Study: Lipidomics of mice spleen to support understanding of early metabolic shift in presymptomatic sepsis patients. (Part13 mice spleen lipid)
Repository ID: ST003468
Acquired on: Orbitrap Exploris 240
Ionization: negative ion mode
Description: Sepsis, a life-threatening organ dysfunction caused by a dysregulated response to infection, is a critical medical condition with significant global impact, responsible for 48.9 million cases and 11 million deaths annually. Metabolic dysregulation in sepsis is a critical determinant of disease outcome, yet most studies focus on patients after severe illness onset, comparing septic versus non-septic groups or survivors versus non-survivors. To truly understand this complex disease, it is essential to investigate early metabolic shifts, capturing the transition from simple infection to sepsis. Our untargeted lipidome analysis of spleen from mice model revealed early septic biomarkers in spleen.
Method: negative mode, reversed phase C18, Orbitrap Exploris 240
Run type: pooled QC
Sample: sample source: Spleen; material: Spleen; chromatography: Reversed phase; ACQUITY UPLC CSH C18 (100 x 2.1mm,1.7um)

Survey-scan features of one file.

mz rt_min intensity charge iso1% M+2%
861.183 13.78 1.3e5 1 83 66
229.920 13.78 1.3e5 - - -
1032.091 13.78 1.1e5 1 64 -
709.542 13.78 1.0e5 - - -
217.865 13.78 1.0e5 - - -
1151.188 13.79 2.9e5 1 99 -
780.372 13.79 2.5e5 1 38 102
1390.003 13.79 1.5e5 1 77 60
255.822 13.79 1.0e5 - - -
1223.129 13.79 9.3e4 - - -
1155.192 13.80 2.3e5 1 74 69
207.837 13.80 1.9e5 - - -
215.868 13.80 1.6e5 - - -
877.125 13.80 9.1e4 1 73 -
326.188 13.80 8.9e4 - - -
205.840 13.81 2.0e5 - - -
912.671 13.81 1.3e5 1 54 -
756.591 13.81 1.2e5 - - -
1077.189 13.81 1.1e5 1 62 -
654.559 13.82 4.4e5 - - -
772.585 13.82 3.7e5 1 50 -
949.162 13.82 2.5e5 1 91 85
1039.214 13.82 1.9e5 1 94 97
616.224 13.82 1.4e5 - - -
717.431 13.82 1.1e5 - - -
719.430 13.82 8.9e4 - - -
732.576 13.83 3.7e5 1 47 -
682.581 13.83 1.6e5 - - -
651.550 13.83 1.3e5 - - -
308.908 13.83 1.1e5 - - -
1170.238 13.84 6.4e5 - - -
990.646 13.84 6.2e5 1 53 15
1092.222 13.84 3.9e5 - - -
912.625 13.84 3.5e5 1 56 48
1172.236 13.84 3.4e5 - - -
1091.222 13.84 3.4e5 - - -
1088.127 13.84 2.8e5 - - -
1095.219 13.84 2.5e5 1 54 -
299.002 13.84 2.3e5 - - -
927.677 13.84 2.3e5 1 47 -
984.630 13.84 2.2e5 1 70 -
939.644 13.84 2.1e5 1 57 -
210.950 13.84 2.1e5 - - -
1145.092 13.84 2.0e5 - - -
943.560 13.84 2.0e5 1 54 50
933.531 13.84 1.9e5 1 46 63
1058.634 13.84 1.9e5 1 66 -
567.088 13.84 1.8e5 - - -
1021.577 13.84 1.6e5 1 69 -
938.633 13.84 1.6e5 - - -
1379.111 13.84 1.5e5 1 115 -
1101.183 13.84 1.4e5 - - -
1006.618 13.84 1.4e5 1 95 -
252.997 13.84 1.4e5 - - -
1102.258 13.84 1.3e5 1 70 63
346.018 13.84 1.2e5 - - -
1053.620 13.84 1.2e5 - - -
1009.130 13.84 1.1e5 1 91 66
1048.598 13.84 1.0e5 - - -
312.172 13.84 9.2e4 - - -
1089.564 13.84 9.1e4 1 94 -
1235.144 13.85 6.8e5 1 122 -
875.144 13.85 6.8e5 1 85 72
867.649 13.85 2.6e5 1 55 -
1146.093 13.85 2.5e5 1 104 65
953.589 13.85 2.4e5 1 79 30
798.601 13.85 2.1e5 1 58 -
980.614 13.85 1.7e5 1 53 46
461.116 13.85 1.7e5 1 37 -
1266.231 13.85 1.5e5 1 124 87
1114.228 13.85 1.4e5 - - -
906.634 13.85 1.3e5 - - -
1074.601 13.85 1.1e5 1 60 -
968.649 13.85 1.1e5 1 81 -
1191.098 13.85 1.1e5 - - -
1052.616 13.85 9.9e4 - - -
893.155 13.85 9.6e4 - - -
1398.031 13.85 9.5e4 1 128 93
995.664 13.85 9.1e4 - - -
527.447 13.86 5.8e5 1 45 -
833.674 13.86 3.1e5 1 53 -
502.138 13.86 1.8e5 1 38 85
1247.218 13.86 1.2e5 1 120 -
777.531 13.86 1.1e5 - - -
1180.191 13.86 9.5e4 - - -
841.633 13.86 9.4e4 - - -
964.631 13.88 2.5e5 1 55 -
1383.871 13.88 2.4e5 1 88 34
1263.138 13.88 1.7e5 1 95 -
737.593 13.88 1.1e5 - - -
271.921 13.88 1.0e5 - - -
958.613 13.88 9.1e4 - - -
261.892 13.89 2.1e5 - - -
848.615 13.89 1.6e5 - - -
263.889 13.89 1.4e5 - - -
1265.228 13.89 1.3e5 - - -
492.109 13.89 1.2e5 - - -
703.581 13.90 6.8e5 1 56 -
769.463 13.90 5.0e5 1 66 76
779.492 13.90 4.1e5 1 60 -
806.607 13.90 4.0e5 1 54 -
804.581 13.90 2.9e5 1 75 -
789.520 13.90 2.9e5 1 50 -
760.565 13.90 1.4e5 - - -
341.049 13.90 1.4e5 - - -
716.600 13.90 1.1e5 - - -
654.559 13.92 3.2e5 - - -
822.601 13.92 2.7e5 1 43 -
1351.164 13.92 2.4e5 1 118 78
1334.169 13.92 1.5e5 - - -
1360.299 13.92 1.4e5 - - -
1004.724 13.92 1.4e5 - - -
1374.183 13.92 1.0e5 1 113 -
876.145 13.93 6.0e5 1 74 51
241.056 13.93 5.6e5 - - -
1096.219 13.93 3.1e5 - - -
1364.140 13.93 2.8e5 1 75 65
203.074 13.93 2.6e5 - - -
440.889 13.93 2.2e5 - - -
790.144 13.93 1.9e5 1 75 -
1011.200 13.93 1.7e5 1 100 77
1266.142 13.93 1.4e5 - - -
201.071 13.93 1.2e5 - - -
572.851 13.93 1.1e5 - - -
1304.218 13.93 1.1e5 - - -
504.864 13.93 9.1e4 - - -
225.025 13.94 6.7e5 - - -
387.097 13.94 6.5e5 1 33 18
240.059 13.94 5.8e5 - - -
1273.305 13.94 5.7e5 1 116 91
1091.223 13.94 5.7e5 - - -
875.145 13.94 5.5e5 - - -
1097.202 13.94 4.5e5 1 77 96
951.234 13.94 3.1e5 1 78 85
1037.234 13.94 3.0e5 1 86 70
569.085 13.94 2.9e5 - - -
1388.171 13.94 2.3e5 1 86 72
297.153 13.94 2.1e5 - - -
871.691 13.94 1.9e5 1 55 -
1260.286 13.94 1.6e5 1 118 -
368.889 13.94 1.6e5 - - -
644.850 13.94 1.6e5 - - -
1397.206 13.94 1.5e5 1 78 -
1386.173 13.94 1.4e5 1 112 -
835.646 13.94 1.3e5 - - -
424.911 13.94 1.1e5 - - -
1430.226 13.94 1.1e5 - - -
1359.197 13.94 1.1e5 - - -
340.203 13.94 9.0e4 - - -
1026.238 13.94 8.9e4 - - -
1346.227 13.95 6.0e5 - - -
242.943 13.95 5.3e5 - - -
913.663 13.95 4.7e5 1 52 -
568.089 13.95 4.2e5 - - -
1154.187 13.95 3.1e5 1 68 46
1151.188 13.95 3.0e5 1 111 -
521.082 13.95 2.6e5 - - -
1361.292 13.95 2.2e5 1 91 91
288.936 13.95 1.9e5 - - -
981.650 13.95 1.6e5 - - -
1101.259 13.95 1.6e5 - - -
1325.184 13.95 1.5e5 - - -
232.915 13.95 1.2e5 - - -
248.900 13.95 9.5e4 - - -
1180.200 13.96 2.2e5 - - -
372.901 13.96 1.3e5 - - -
1216.128 13.96 1.2e5 - - -
1380.213 13.96 1.2e5 - - -
259.934 13.96 9.4e4 - - -
1203.180 13.97 4.7e5 - - -
1183.268 13.98 6.5e5 1 105 98
1192.163 13.98 5.9e5 1 102 -
1204.183 13.98 5.6e5 1 86 55
1202.194 13.98 3.9e5 - - -
1184.134 13.98 3.3e5 1 70 73
1278.102 13.98 3.0e5 1 86 61
1182.131 13.98 1.8e5 1 90 -
1212.222 13.98 1.0e5 - - -
1277.100 13.99 2.1e5 - - -
808.619 13.99 1.3e5 - - -
806.606 14.02 2.9e5 - - -
820.642 14.02 1.4e5 1 45 -
219.845 14.03 2.4e5 - - -
1320.149 14.03 1.2e5 1 82 92
461.116 14.04 6.9e5 1 40 25
1157.167 14.04 6.3e5 1 96 97
1154.162 14.04 3.7e5 1 103 107
1146.134 14.04 3.6e5 1 76 -
507.121 14.04 3.2e5 1 40 25
1120.242 14.04 3.1e5 1 72 47
1144.133 14.04 2.7e5 1 106 -
1330.041 14.04 2.3e5 1 84 83
1125.208 14.04 1.9e5 1 98 101
1329.043 14.04 1.6e5 - - -
1235.256 14.04 1.3e5 1 57 -
1180.792 14.04 1.3e5 1 75 29
1038.235 14.04 1.3e5 1 63 43
1328.042 14.04 1.2e5 - - -
995.076 14.04 1.1e5 1 61 72
1340.068 14.04 1.1e5 1 86 60
748.136 14.04 9.9e4 - - -
1234.259 14.04 9.4e4 - - -
1303.221 14.04 9.0e4 - - -
1091.221 14.05 6.4e5 1 90 -
637.589 14.05 2.9e5 1 45 -
856.688 14.05 2.2e5 - - -
876.145 14.05 2.2e5 - - -
846.659 14.05 1.8e5 - - -
654.579 14.05 1.7e5 1 36 -
1114.226 14.05 1.4e5 - - -
627.559 14.05 1.1e5 - - -
492.109 14.05 1.0e5 - - -
789.144 14.06 2.6e5 1 74 63
229.921 14.06 1.2e5 - - -
878.144 14.06 9.9e4 1 61 -
1206.260 14.07 1.9e5 1 114 84
1205.261 14.07 1.5e5 - - -
830.672 14.07 1.2e5 1 46 -
205.840 14.08 2.0e5 - - -
261.892 14.08 2.0e5 - - -
217.865 14.08 1.0e5 - - -
720.371 14.09 4.1e5 1 42 10
710.631 14.09 1.4e5 1 60 -
341.049 14.09 1.3e5 - - -
303.939 14.09 9.6e4 - - -
1151.193 14.11 2.2e5 1 105 -
207.837 14.11 1.9e5 - - -
1370.158 14.11 1.3e5 1 86 -
263.889 14.11 1.3e5 - - -
808.623 14.11 1.2e5 1 45 -
678.604 14.12 5.3e5 1 48 13
1153.192 14.12 3.3e5 1 84 72
692.619 14.12 3.1e5 1 56 16
668.575 14.12 2.1e5 - - -
695.594 14.12 1.7e5 1 48 -
669.579 14.12 1.5e5 - - -
682.591 14.12 1.2e5 1 60 -
1214.128 14.12 1.2e5 1 101 -
709.610 14.12 1.1e5 - - -
670.576 14.12 1.1e5 - - -
1270.070 14.12 1.1e5 1 95 99
868.687 14.12 9.9e4 1 47 -
1185.178 14.12 9.2e4 1 118 -
1150.137 14.13 3.6e5 1 56 51
1229.204 14.13 3.0e5 1 106 105
652.588 14.13 2.9e5 1 45 -
1148.143 14.13 2.2e5 1 110 -
756.591 14.13 2.2e5 1 48 -
1097.205 14.13 1.8e5 1 86 -
1180.204 14.13 1.2e5 1 68 -
1139.241 14.14 2.2e5 1 94 97
642.559 14.14 1.3e5 1 39 -
1140.109 14.14 9.8e4 - - -
832.646 14.15 6.6e5 1 44 43
910.659 14.15 4.2e5 1 65 19
859.662 14.15 2.0e5 1 65 -
215.868 14.15 1.4e5 - - -
978.645 14.15 1.3e5 1 50 -
1421.177 14.15 1.0e5 1 139 -
504.134 14.15 9.9e4 - - -
1085.128 14.16 5.7e5 1 106 100
1243.238 14.16 2.0e5 1 73 68
1320.257 14.16 1.7e5 1 102 -
502.138 14.16 1.6e5 - - -
1242.237 14.16 1.5e5 - - -
1362.211 14.16 1.4e5 - - -
1364.211 14.16 1.2e5 - - -
1241.236 14.16 1.0e5 - - -
1205.261 14.17 5.6e5 1 108 -
521.083 14.17 1.2e5 1 44 -
874.698 14.17 1.1e5 1 68 -
806.605 14.18 1.2e5 1 53 -
885.705 14.18 1.1e5 - - -
1018.740 14.19 2.9e5 1 64 30
888.669 14.19 2.2e5 1 57 -
1425.185 14.19 1.9e5 1 107 81
1086.727 14.19 1.0e5 1 62 -
1460.197 14.20 2.1e5 1 103 -
1190.236 14.20 2.1e5 1 117 60
789.144 14.20 1.8e5 - - -
514.893 14.20 1.6e5 - - -
791.143 14.20 1.4e5 - - -
1099.272 14.20 1.3e5 1 96 -
758.605 14.20 1.3e5 1 56 -
914.684 14.20 1.2e5 - - -
508.876 14.20 1.2e5 - - -
1146.096 14.20 1.1e5 1 80 83
225.025 14.21 5.6e5 - - -
387.097 14.21 5.6e5 1 33 17
1348.325 14.21 5.6e5 1 83 74
743.139 14.21 5.4e5 1 65 60
203.087 14.21 4.4e5 - - -
678.604 14.21 4.1e5 1 52 -
1347.323 14.21 4.0e5 - - -
240.058 14.21 4.0e5 - - -
241.056 14.21 3.5e5 - - -
1025.251 14.21 2.7e5 1 71 93
1265.229 14.21 1.8e5 1 112 -
203.074 14.21 1.8e5 - - -
1334.305 14.21 1.7e5 1 110 -
1101.271 14.21 1.6e5 1 44 -
1322.534 14.21 1.5e5 - - -
1101.191 14.21 1.3e5 - - -
1433.320 14.21 1.2e5 1 124 -
875.145 14.21 1.1e5 - - -
862.653 14.21 1.0e5 - - -
951.234 14.21 9.7e4 - - -
1470.226 14.21 9.6e4 1 104 -
872.636 14.21 9.1e4 - - -
1420.245 14.22 6.8e5 1 105 -
995.664 14.22 5.4e5 1 60 20
849.662 14.22 3.9e5 1 47 47
989.648 14.22 2.6e5 1 59 -
1063.652 14.22 2.6e5 1 43 -
917.649 14.22 2.3e5 1 58 50
1435.316 14.22 2.2e5 1 81 65
1125.622 14.22 1.9e5 1 68 -
1057.636 14.22 1.7e5 1 89 -
445.084 14.22 1.6e5 - - -
985.637 14.22 1.6e5 1 44 -
943.651 14.22 1.5e5 1 82 -
1005.617 14.22 1.5e5 - - -
1438.162 14.22 1.2e5 1 111 -
1004.613 14.22 1.1e5 - - -
1073.607 14.22 1.0e5 - - -
1012.650 14.22 1.0e5 - - -
1132.643 14.22 1.0e5 - - -
1430.119 14.22 1.0e5 - - -
1080.638 14.22 9.7e4 - - -
1193.611 14.22 8.9e4 - - -
1416.219 14.24 3.9e5 1 53 -
876.680 14.24 2.4e5 1 58 -
1457.206 14.24 1.2e5 - - -
581.526 14.24 1.1e5 - - -
1129.263 14.24 1.0e5 - - -
1011.640 14.24 9.1e4 - - -
493.242 14.26 2.0e5 - - -
685.543 14.27 6.7e5 1 40 10
756.372 14.27 5.0e5 1 38 82
766.401 14.27 4.2e5 1 50 69
757.505 14.27 3.8e5 1 42 -
753.530 14.27 2.1e5 1 43 -
760.367 14.27 1.6e5 - - -
684.546 14.27 1.6e5 - - -
776.429 14.27 1.6e5 - - -
239.949 14.27 1.4e5 - - -
893.155 14.27 1.4e5 1 86 70
1369.151 14.27 1.1e5 - - -
1293.224 14.27 9.6e4 - - -
1247.218 14.28 5.8e5 1 111 -
1158.168 14.28 5.2e5 1 99 73
1157.167 14.28 4.3e5 - - -
1355.191 14.28 2.5e5 1 78 -
1353.190 14.28 1.9e5 - - -
968.194 14.28 1.6e5 1 46 -
1235.144 14.28 1.0e5 - - -
229.921 14.28 1.0e5 - - -
1238.142 14.28 9.6e4 1 70 -
938.685 14.29 1.8e5 1 65 29
215.868 14.29 1.4e5 - - -
1257.287 14.31 6.1e5 1 100 102
1266.177 14.31 5.1e5 1 117 -
1276.212 14.31 3.5e5 1 98 -
1258.151 14.31 2.5e5 1 88 94
1256.152 14.31 1.5e5 1 84 -
205.840 14.34 1.9e5 - - -
207.837 14.34 1.7e5 - - -
1308.277 14.34 8.8e4 1 119 -
221.842 14.36 1.8e5 - - -
263.889 14.36 1.4e5 - - -
219.845 14.37 2.6e5 - - -
762.580 14.37 2.3e5 1 72 23
1345.160 14.37 1.8e5 - - -
576.863 14.37 1.2e5 - - -
1357.189 14.37 1.2e5 - - -
791.536 14.38 5.5e5 1 42 15
1330.211 14.38 2.9e5 1 103 -
203.087 14.38 2.6e5 - - -
261.892 14.38 2.4e5 - - -
1421.176 14.38 2.0e5 - - -
809.453 14.38 1.9e5 1 48 -
646.612 14.38 1.9e5 1 56 -
786.632 14.38 1.8e5 1 60 -
1333.217 14.38 1.4e5 - - -
859.523 14.38 1.3e5 1 55 -
1341.250 14.38 1.2e5 - - -
728.539 14.38 1.1e5 - - -
794.485 14.38 1.1e5 1 67 -
927.512 14.38 1.0e5 - - -
726.540 14.38 9.2e4 - - -
806.596 14.39 6.8e5 1 58 22
1354.192 14.39 2.3e5 - - -
718.617 14.39 2.3e5 1 37 -
299.002 14.39 1.8e5 - - -
1458.204 14.39 1.5e5 1 116 -
914.687 14.39 1.3e5 - - -
807.456 14.39 1.3e5 1 73 -
1367.153 14.39 1.2e5 1 108 -
346.018 14.39 1.2e5 - - -
504.135 14.39 1.1e5 - - -
